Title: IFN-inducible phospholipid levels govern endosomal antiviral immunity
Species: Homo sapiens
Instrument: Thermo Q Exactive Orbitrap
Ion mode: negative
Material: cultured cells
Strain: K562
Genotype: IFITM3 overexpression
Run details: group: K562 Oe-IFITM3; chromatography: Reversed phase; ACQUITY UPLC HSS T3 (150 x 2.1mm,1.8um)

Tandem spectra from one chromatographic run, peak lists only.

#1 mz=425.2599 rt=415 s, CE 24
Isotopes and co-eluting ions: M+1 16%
94.0701 : 8; 119.9976 : 8; 168.9822 : 7; 187.9170 : 9; 218.1600 : 8; 277.1499 : 8; 339.2022 : 22; 340.2025 : 9; 425.2584 : 100

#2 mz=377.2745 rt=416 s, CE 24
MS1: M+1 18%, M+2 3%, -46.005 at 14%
55.9276 : 39; 85.9486 : 41; 91.0021 : 43; 92.0708 : 61; 92.0762 : 100

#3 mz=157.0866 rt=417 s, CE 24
57.9743 : 6; 59.0124 : 9; 89.0233 : 5; 98.9380 : 9; 99.9248 : 3; 100.9325 : 29; 104.0639 : 3; 111.0800 : 3; 113.0961 : 6; 113.9250 : 28; 115.9196 : 100; 116.9276 : 4; 130.0397 : 4; 157.0865 : 21

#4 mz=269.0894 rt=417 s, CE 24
59.0126 : 100; 84.9989 : 13; 237.8716 : 23; 239.8882 : 15; 267.2342 : 26

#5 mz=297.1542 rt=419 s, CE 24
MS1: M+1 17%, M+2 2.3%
94.0782 : 2; 177.9652 : 3; 182.8150 : 2; 185.2037 : 2; 297.1537 : 100

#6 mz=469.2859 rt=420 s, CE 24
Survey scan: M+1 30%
54.9468 : 12; 86.0620 : 11; 264.1969 : 13; 382.7868 : 15; 409.2445 : 16; 469.2854 : 100

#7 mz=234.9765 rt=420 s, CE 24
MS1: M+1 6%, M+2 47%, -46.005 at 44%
59.0125 : 100; 95.9061 : 2; 98.9496 : 2; 101.8896 : 2; 125.1526 : 2; 176.8266 : 2; 190.9858 : 4; 191.9836 : 9; 197.9376 : 2; 207.9519 : 4; 208.9499 : 4; 233.1570 : 3; 234.9769 : 3

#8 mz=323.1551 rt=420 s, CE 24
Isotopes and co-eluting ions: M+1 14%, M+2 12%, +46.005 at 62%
61.9872 : 23; 89.8972 : 22; 142.0774 : 20; 191.0574 : 33; 259.0330 : 21; 308.8952 : 22; 323.1534 : 100

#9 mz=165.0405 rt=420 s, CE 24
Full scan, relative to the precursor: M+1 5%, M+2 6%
54.9693 : 7; 59.0124 : 9; 72.0847 : 7; 74.9891 : 9; 83.0236 : 9; 90.9224 : 21; 106.0399 : 7; 121.0281 : 7; 149.0089 : 100; 150.0090 : 9; 165.0405 : 31

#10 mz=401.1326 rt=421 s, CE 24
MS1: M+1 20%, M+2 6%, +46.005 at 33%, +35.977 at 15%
240.0410 : 24; 261.7514 : 28; 269.0338 : 100; 270.0347 : 30

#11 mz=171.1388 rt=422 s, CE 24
71.0489 : 10; 78.1003 : 8; 83.0234 : 9; 127.1117 : 22; 152.0634 : 11; 153.0921 : 11; 154.9466 : 20; 171.1385 : 100

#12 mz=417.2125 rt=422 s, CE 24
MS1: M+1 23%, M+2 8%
74.9131 : 15; 92.0728 : 26; 216.7734 : 18; 417.2123 : 100

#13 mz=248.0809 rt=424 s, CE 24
54.0820 : 10; 141.0162 : 19; 186.7773 : 13; 216.1337 : 13; 248.0798 : 100

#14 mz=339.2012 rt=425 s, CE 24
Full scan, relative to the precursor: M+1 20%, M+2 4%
64.0210 : 1; 92.0728 : 2; 92.0777 : 1; 183.0120 : 1; 203.2206 : 1; 231.2294 : 1; 339.2008 : 100

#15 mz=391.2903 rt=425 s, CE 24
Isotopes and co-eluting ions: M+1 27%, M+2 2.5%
59.0125 : 100; 148.0602 : 2; 230.0882 : 2

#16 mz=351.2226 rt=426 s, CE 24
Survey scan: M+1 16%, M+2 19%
70.9012 : 5; 85.0281 : 6; 96.0039 : 6; 97.0595 : 5; 158.9326 : 6; 187.7836 : 6; 201.8526 : 6; 351.2221 : 100

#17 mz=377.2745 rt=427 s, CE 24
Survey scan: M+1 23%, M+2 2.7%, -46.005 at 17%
54.1716 : 31; 59.1411 : 42; 61.8308 : 41; 66.9762 : 33; 67.0908 : 36; 70.7318 : 41; 92.0733 : 100; 127.6065 : 38; 208.3603 : 45

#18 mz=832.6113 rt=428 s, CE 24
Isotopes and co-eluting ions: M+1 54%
62.0012 : 21; 69.0423 : 23; 92.0758 : 36; 173.0136 : 26; 219.8441 : 30; 271.1215 : 27; 277.9323 : 27; 281.2495 : 100; 680.7564 : 31; 716.0325 : 29; 745.7864 : 31; 772.5898 : 38

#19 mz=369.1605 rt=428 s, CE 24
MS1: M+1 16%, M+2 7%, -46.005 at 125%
61.9869 : 82; 92.0760 : 88; 105.9354 : 82; 135.0252 : 94; 226.0814 : 100; 244.1482 : 87

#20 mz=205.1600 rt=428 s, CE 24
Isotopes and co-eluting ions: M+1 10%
59.0124 : 6; 61.9869 : 6; 92.0743 : 3; 146.1058 : 3; 174.9922 : 7; 202.9868 : 6; 205.1597 : 100

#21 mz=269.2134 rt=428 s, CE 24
59.0125 : 66; 103.9150 : 12; 160.9763 : 17; 241.9062 : 14; 267.2322 : 24; 269.2136 : 100

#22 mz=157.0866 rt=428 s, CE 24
57.9742 : 3; 59.0124 : 10; 78.0132 : 3; 85.9402 : 3; 97.0643 : 3; 98.9381 : 7; 99.9245 : 5; 100.9324 : 30; 113.0957 : 8; 113.9252 : 20; 115.9197 : 100; 116.9278 : 6; 130.0407 : 3; 157.0864 : 23

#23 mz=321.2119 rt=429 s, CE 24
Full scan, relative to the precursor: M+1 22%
92.0767 : 8; 96.9589 : 6; 321.2114 : 100

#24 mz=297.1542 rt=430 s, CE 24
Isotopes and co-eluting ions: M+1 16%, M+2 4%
55.9932 : 3; 74.1074 : 2; 86.9178 : 2; 192.7967 : 3; 197.9267 : 3; 297.1539 : 100

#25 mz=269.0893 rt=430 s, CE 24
59.0125 : 100; 103.0335 : 19; 236.8715 : 25; 267.2348 : 56

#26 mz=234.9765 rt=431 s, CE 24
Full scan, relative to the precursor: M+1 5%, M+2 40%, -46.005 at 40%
59.0125 : 100; 60.0160 : 3; 61.9869 : 2; 120.9235 : 2; 150.0671 : 2; 191.9830 : 6; 207.9518 : 4

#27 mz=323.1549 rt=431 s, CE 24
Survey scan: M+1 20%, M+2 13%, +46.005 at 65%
62.8848 : 14; 86.1028 : 14; 93.1198 : 15; 191.0560 : 25; 321.2119 : 66; 323.1532 : 100

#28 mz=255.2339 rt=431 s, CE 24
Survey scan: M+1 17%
253.2175 : 1; 255.2335 : 100

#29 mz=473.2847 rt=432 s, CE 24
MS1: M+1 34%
61.9870 : 7; 84.8841 : 6; 92.0755 : 11; 94.0143 : 6; 223.8903 : 7; 267.8132 : 8; 473.2828 : 100

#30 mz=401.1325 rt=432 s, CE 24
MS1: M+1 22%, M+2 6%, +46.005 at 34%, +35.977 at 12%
61.9869 : 24; 66.0334 : 22; 98.9907 : 26; 109.0825 : 25; 269.0347 : 100; 304.1821 : 27

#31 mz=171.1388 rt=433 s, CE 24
61.9868 : 11; 83.0237 : 17; 89.0232 : 16; 127.0756 : 12; 127.1117 : 32; 154.9466 : 15; 171.1384 : 100

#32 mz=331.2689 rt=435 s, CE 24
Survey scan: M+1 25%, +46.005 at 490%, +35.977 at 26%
91.9297 : 32; 120.0327 : 33; 127.0012 : 39; 311.2198 : 35; 331.2677 : 100

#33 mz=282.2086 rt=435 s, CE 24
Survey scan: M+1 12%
55.9188 : 24; 97.0158 : 31; 282.2090 : 100

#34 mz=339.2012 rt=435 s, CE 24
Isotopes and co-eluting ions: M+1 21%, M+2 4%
83.0051 : 1; 83.9380 : 1; 92.0737 : 2; 183.0121 : 2; 339.2007 : 100

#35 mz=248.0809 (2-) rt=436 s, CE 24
52.0296 : 8; 61.7350 : 9; 72.5730 : 10; 83.4636 : 10; 133.7548 : 11; 185.1844 : 12; 208.2856 : 12; 248.0809 : 100

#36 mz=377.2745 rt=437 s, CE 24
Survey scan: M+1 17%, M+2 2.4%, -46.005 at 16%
53.6106 : 63; 60.2511 : 75; 60.2542 : 68; 60.2676 : 82; 61.9873 : 75; 62.6536 : 74; 84.5466 : 72; 90.9025 : 81; 115.6080 : 100; 206.5730 : 94

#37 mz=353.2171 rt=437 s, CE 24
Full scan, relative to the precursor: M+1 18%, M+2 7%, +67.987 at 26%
83.9409 : 20; 119.0304 : 20; 189.9489 : 23; 285.8388 : 25; 353.2158 : 100

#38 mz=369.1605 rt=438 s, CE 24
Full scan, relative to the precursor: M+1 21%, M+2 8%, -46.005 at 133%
51.9516 : 67; 132.9296 : 77; 274.8214 : 90; 278.8892 : 100; 311.1690 : 93; 342.2418 : 99

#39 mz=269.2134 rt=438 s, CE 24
59.0126 : 84; 76.0989 : 13; 121.1403 : 15; 269.2138 : 100

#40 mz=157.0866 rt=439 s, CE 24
57.9744 : 6; 59.0125 : 7; 89.0231 : 4; 98.9378 : 5; 99.9247 : 4; 100.9326 : 30; 113.0964 : 4; 113.9251 : 19; 115.9196 : 100; 116.9274 : 4; 140.1471 : 3; 157.0866 : 19

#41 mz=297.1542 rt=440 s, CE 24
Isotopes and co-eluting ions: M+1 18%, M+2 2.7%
297.1538 : 100; 297.1883 : 3; 297.2448 : 14; 297.2766 : 3

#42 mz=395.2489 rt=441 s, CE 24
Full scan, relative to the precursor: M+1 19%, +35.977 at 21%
50.9242 : 8; 59.0124 : 31; 59.9073 : 9; 61.9870 : 26; 156.1260 : 10; 240.7654 : 11; 256.1056 : 11; 311.1703 : 33; 312.2183 : 11; 395.2481 : 100

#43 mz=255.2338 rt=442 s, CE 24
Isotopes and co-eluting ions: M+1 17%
253.2174 : 2; 255.2335 : 100

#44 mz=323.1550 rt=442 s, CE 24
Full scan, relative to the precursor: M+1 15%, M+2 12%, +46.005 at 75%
157.8009 : 20; 191.0564 : 39; 310.8772 : 22; 323.1527 : 100

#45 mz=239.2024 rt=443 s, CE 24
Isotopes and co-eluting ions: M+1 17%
51.8981 : 5; 51.9101 : 5; 59.0126 : 32; 61.9869 : 30; 116.9278 : 10; 146.1635 : 7; 194.9052 : 16; 223.0279 : 8; 231.7492 : 7; 239.2019 : 100

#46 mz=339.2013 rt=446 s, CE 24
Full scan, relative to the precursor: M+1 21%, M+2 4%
57.9520 : 1; 92.0757 : 1; 183.0117 : 2; 339.2008 : 100

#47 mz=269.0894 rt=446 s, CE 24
59.0125 : 100; 92.0745 : 14; 182.9938 : 13; 267.2334 : 36

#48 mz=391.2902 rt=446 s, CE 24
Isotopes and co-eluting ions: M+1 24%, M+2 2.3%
59.0125 : 100

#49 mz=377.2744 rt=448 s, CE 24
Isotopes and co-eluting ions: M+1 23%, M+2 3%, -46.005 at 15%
51.9819 : 92; 128.8926 : 100; 129.9993 : 99; 358.1607 : 97

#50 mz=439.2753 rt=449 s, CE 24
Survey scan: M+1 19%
60.9946 : 10; 92.0750 : 17; 146.9661 : 13; 439.2740 : 100

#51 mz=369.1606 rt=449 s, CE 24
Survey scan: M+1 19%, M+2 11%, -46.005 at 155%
52.0594 : 69; 54.0661 : 68; 61.9869 : 79; 92.0739 : 100; 99.1227 : 96; 341.3549 : 92

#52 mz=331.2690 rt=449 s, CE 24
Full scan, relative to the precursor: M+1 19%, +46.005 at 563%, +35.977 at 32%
54.9054 : 24; 91.9254 : 30; 98.9842 : 34; 171.0172 : 29; 223.9385 : 32; 331.2690 : 100

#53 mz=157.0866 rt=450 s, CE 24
57.9743 : 6; 59.0124 : 9; 89.0233 : 5; 98.9379 : 8; 99.9244 : 5; 100.9325 : 27; 113.0958 : 5; 113.9252 : 23; 115.9197 : 100; 116.9274 : 3; 139.0760 : 3; 157.0865 : 18

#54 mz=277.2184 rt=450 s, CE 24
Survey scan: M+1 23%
53.0499 : 8; 57.0506 : 9; 64.9001 : 9; 166.8874 : 12; 196.2527 : 12; 221.8299 : 12; 277.2175 : 100

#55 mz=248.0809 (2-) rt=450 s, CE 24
68.7208 : 10; 69.6045 : 10; 94.2911 : 12; 114.6751 : 10; 153.8220 : 11; 199.0410 : 12; 248.0803 : 100; 300.0280 : 12; 335.0133 : 12; 369.0097 : 13

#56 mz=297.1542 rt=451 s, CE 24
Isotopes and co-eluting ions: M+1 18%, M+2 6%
57.8998 : 2; 84.8996 : 2; 94.8547 : 3; 293.8175 : 3; 297.1539 : 100

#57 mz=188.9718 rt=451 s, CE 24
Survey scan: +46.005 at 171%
59.0123 : 12; 61.9868 : 11; 76.0847 : 9; 99.9771 : 13; 118.9653 : 16; 125.0961 : 14; 159.0144 : 20; 160.9765 : 100; 188.9713 : 16

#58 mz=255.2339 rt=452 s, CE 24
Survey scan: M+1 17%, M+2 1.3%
253.2174 : 2; 255.2335 : 100

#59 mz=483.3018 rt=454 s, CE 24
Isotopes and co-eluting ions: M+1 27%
63.8881 : 20; 91.1016 : 25; 93.9877 : 23; 483.2996 : 100

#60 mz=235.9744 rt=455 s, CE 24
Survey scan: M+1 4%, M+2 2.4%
59.0125 : 100; 191.9838 : 8; 207.9523 : 4

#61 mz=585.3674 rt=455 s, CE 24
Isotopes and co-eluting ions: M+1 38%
61.9872 : 96; 158.0321 : 81; 159.1701 : 93; 167.7962 : 87; 539.1544 : 100

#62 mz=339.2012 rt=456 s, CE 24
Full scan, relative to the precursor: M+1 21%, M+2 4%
87.0273 : 1; 92.0724 : 2; 92.0774 : 2; 213.0248 : 1; 339.2008 : 100

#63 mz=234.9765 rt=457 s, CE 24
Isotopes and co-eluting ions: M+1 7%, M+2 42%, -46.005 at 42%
59.0125 : 100; 61.9869 : 3; 76.8736 : 3; 191.9836 : 7; 207.9516 : 4; 234.9777 : 3

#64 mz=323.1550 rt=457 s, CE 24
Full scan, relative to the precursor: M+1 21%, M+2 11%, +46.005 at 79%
65.0779 : 15; 150.1786 : 18; 171.1343 : 18; 191.0560 : 37; 215.9275 : 20; 268.1460 : 22; 323.1542 : 100

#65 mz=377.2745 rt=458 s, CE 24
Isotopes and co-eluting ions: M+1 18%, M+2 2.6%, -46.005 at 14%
64.0470 : 76; 176.1833 : 91; 178.0438 : 82; 230.1221 : 85; 278.1312 : 100; 307.7753 : 80

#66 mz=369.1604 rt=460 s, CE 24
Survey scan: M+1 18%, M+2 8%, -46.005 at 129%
92.0729 : 100; 115.1284 : 73; 146.9388 : 95; 255.1560 : 97

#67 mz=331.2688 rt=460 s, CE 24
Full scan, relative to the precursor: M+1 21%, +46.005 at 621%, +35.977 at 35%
186.2411 : 28; 251.1908 : 29; 290.7947 : 28; 331.2680 : 100

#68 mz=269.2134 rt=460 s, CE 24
59.0126 : 78; 107.9417 : 17; 184.8503 : 17; 267.2347 : 29; 269.2137 : 100

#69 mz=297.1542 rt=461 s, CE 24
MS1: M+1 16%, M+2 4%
52.8889 : 2; 54.1989 : 3; 61.7254 : 2; 61.9869 : 3; 62.8820 : 2; 87.4614 : 2; 102.1954 : 3; 297.1538 : 100

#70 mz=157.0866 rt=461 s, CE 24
57.9743 : 6; 59.0124 : 8; 89.0233 : 3; 98.9382 : 5; 99.9244 : 3; 100.9325 : 34; 111.0807 : 3; 113.0961 : 7; 113.9253 : 23; 115.9197 : 100; 116.9279 : 4; 157.0865 : 19

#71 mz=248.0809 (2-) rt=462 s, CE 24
56.8366 : 12; 69.4841 : 11; 75.8198 : 11; 114.4323 : 11; 125.8809 : 13; 127.1066 : 14; 130.9717 : 12; 159.1338 : 13; 175.9867 : 14; 213.1184 : 13; 227.0679 : 16; 235.8964 : 15; 248.0805 : 100; 419.0575 : 14

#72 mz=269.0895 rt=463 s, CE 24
59.0126 : 100; 124.8671 : 17; 126.9528 : 15; 202.1585 : 15; 233.1826 : 16; 267.2333 : 36

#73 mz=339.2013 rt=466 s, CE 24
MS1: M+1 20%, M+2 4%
74.9200 : 1; 128.1154 : 1; 129.8515 : 1; 190.8667 : 1; 191.8964 : 1; 330.1635 : 1; 331.2536 : 1; 339.2010 : 100

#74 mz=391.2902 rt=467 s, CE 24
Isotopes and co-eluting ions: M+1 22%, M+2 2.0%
59.0125 : 100

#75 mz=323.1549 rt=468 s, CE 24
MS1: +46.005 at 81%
52.9605 : 22; 75.9709 : 20; 89.0211 : 26; 153.0626 : 33; 191.0562 : 60; 295.2281 : 35; 323.1569 : 100

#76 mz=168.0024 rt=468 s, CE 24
61.9870 : 48; 62.9065 : 15; 63.9739 : 20; 83.0238 : 100; 91.0602 : 20; 142.9325 : 17; 154.1781 : 21

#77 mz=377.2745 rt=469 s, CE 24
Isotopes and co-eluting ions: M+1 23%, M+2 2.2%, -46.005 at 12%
92.0736 : 100; 161.8078 : 83; 257.0054 : 81; 258.9700 : 80

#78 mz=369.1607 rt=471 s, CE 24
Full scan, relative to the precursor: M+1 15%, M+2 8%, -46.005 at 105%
92.0749 : 100; 108.9009 : 32; 120.0390 : 29; 314.8566 : 35

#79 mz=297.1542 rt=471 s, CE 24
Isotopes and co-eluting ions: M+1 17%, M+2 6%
69.0588 : 2; 109.9628 : 2; 297.1538 : 100

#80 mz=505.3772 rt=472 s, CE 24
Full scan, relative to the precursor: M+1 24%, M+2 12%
59.0124 : 100; 124.1567 : 23; 141.1466 : 28; 311.2175 : 30; 313.1135 : 24; 459.1140 : 25

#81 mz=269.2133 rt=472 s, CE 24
59.0124 : 41; 152.1163 : 9; 191.0295 : 10; 209.0668 : 13; 267.2323 : 22; 269.2135 : 100

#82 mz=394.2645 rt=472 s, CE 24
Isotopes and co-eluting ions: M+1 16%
59.0125 : 100; 61.9869 : 27; 224.0633 : 11; 311.1671 : 15

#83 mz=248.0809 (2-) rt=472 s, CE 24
50.9108 : 10; 50.9507 : 11; 51.3633 : 9; 66.2948 : 13; 73.6725 : 10; 77.1366 : 11; 82.5031 : 13; 239.6908 : 12; 248.0798 : 100; 254.7916 : 15; 317.1288 : 14; 338.5656 : 13

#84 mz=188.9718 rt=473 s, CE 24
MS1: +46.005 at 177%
59.0124 : 17; 61.9868 : 17; 160.9763 : 100; 187.1332 : 14; 188.9725 : 12

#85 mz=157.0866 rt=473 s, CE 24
57.9742 : 6; 59.0124 : 7; 89.0230 : 5; 93.0819 : 3; 98.9379 : 7; 99.9246 : 4; 100.9324 : 28; 105.9704 : 2; 113.0961 : 3; 113.9251 : 24; 115.9196 : 100; 116.9271 : 4; 139.0751 : 3; 157.0865 : 23

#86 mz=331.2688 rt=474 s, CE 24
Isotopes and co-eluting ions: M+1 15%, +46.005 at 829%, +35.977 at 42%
54.0153 : 17; 78.9777 : 18; 90.1065 : 19; 143.1027 : 20; 185.1724 : 26; 331.2700 : 100

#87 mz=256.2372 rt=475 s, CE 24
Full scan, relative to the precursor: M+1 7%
254.2188 : 3; 256.2369 : 100

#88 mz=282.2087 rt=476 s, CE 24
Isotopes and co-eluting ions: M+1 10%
59.0124 : 39; 83.1192 : 37; 87.8728 : 43; 97.0155 : 58; 103.8768 : 40; 107.8556 : 37; 110.0041 : 41; 160.0526 : 50; 282.2102 : 100

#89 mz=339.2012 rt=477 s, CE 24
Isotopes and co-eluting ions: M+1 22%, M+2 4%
71.7857 : 1; 112.1912 : 1; 122.0254 : 1; 234.9372 : 1; 339.2007 : 100

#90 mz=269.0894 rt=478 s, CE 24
50.9267 : 14; 53.0455 : 12; 59.0125 : 100; 161.8120 : 17; 267.2334 : 38

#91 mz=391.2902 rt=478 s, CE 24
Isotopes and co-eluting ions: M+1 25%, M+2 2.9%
59.0125 : 100; 92.0726 : 3
